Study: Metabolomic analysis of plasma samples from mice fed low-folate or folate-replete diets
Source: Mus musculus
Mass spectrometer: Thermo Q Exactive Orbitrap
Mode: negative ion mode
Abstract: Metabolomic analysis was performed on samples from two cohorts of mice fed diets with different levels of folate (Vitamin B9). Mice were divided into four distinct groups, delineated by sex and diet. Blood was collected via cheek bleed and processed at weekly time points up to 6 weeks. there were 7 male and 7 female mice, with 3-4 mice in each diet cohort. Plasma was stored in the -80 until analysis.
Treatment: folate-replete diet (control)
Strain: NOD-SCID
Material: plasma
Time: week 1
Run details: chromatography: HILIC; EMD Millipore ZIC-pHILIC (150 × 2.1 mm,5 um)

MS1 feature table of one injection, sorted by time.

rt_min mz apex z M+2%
9.17 127.020 4.5e4 - -
9.18 176.826 2.2e5 - -
9.18 125.025 2.1e5 - -
9.18 83.014 2.1e5 - -
9.18 73.030 1.5e5 - -
9.18 153.017 1.5e5 - -
9.18 221.012 7.3e4 - -
9.18 269.088 6.9e4 - -
9.18 247.130 5.8e4 - -
9.18 381.102 5.4e4 - -
9.18 250.145 5.4e4 - -
9.18 214.811 4.4e4 - -
9.18 169.087 4.3e4 - -
9.18 219.809 3.9e4 - -
9.20 139.007 2.4e5 - -
9.20 215.117 1.3e5 - -
9.20 265.020 6.9e4 - -
9.20 276.997 6.6e4 - -
9.20 367.294 6.0e4 - -
9.20 175.829 5.8e4 - -
9.20 152.036 5.3e4 - -
9.20 265.148 5.3e4 - -
9.20 285.027 4.7e4 - -
9.22 302.136 5.0e5 1 -
9.22 554.160 2.8e5 - -
9.22 444.087 2.7e5 - -
9.22 239.065 2.6e5 - -
9.22 109.041 1.8e5 - -
9.22 139.985 1.7e5 - -
9.22 227.053 1.1e5 - -
9.22 282.924 9.1e4 - -
9.22 249.047 7.7e4 - -
9.22 223.029 7.4e4 - -
9.22 138.020 7.2e4 - -
9.22 133.087 5.5e4 - -
9.22 334.106 4.7e4 - -
9.22 397.080 3.8e4 - -
9.22 170.119 3.8e4 - -
9.22 159.030 3.8e4 - -
9.24 203.021 3.3e5 - -
